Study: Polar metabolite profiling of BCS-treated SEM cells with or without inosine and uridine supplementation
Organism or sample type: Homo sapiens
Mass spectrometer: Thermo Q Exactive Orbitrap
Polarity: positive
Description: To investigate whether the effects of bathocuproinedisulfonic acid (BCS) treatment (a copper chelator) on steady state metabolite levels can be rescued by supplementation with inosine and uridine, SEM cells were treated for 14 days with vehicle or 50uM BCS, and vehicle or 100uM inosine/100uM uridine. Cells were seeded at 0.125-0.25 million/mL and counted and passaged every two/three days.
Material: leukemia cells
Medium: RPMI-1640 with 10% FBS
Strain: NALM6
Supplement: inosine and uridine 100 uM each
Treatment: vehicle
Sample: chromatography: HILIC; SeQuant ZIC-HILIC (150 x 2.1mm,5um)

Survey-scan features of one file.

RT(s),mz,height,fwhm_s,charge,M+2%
649,449.035,1.0e5,13,-,-
649,392.062,9.3e4,39,-,-
649,329.032,7.2e4,18,-,-
649,310.310,6.7e4,13,-,-
651,238.038,2.2e5,13,-,-
651,427.100,2.0e5,31,-,-
651,472.048,5.9e4,8,-,-
651,703.574,5.8e4,8,-,-
651,747.607,5.6e4,11,-,-
652,432.055,1.4e5,21,-,-
652,450.066,1.2e5,32,-,-
652,447.074,7.4e4,33,-,-
652,189.051,7.0e4,30,-,-
652,349.016,6.7e4,14,-,-
652,139.087,4.9e4,8,-,-
652,351.054,4.7e4,9,-,-
653,746.098,2.5e5,29,1,-
653,328.087,2.3e5,23,-,-
653,359.058,8.9e4,47,-,-
653,407.081,5.7e4,29,-,-
653,435.219,5.2e4,15,-,-
654,364.098,3.5e5,13,-,-
654,291.032,2.6e5,16,-,-
654,477.085,2.2e5,36,-,-
654,444.079,1.3e5,12,-,-
654,426.103,5.9e4,12,-,-
654,127.061,4.6e4,7,-,-
655,303.032,2.4e5,14,-,-
655,233.027,2.1e5,20,-,-
655,174.998,1.4e5,16,-,-
655,740.011,1.0e5,16,-,-
655,214.032,8.0e4,43,-,-
655,337.000,5.9e4,9,-,-
655,193.008,5.8e4,7,-,-
655,332.045,5.6e4,7,-,-
655,758.567,5.5e4,20,-,-
655,100.076,5.4e4,20,-,-
656,338.071,2.1e5,29,-,-
656,345.042,9.3e4,40,-,-
656,211.019,8.8e4,15,-,-
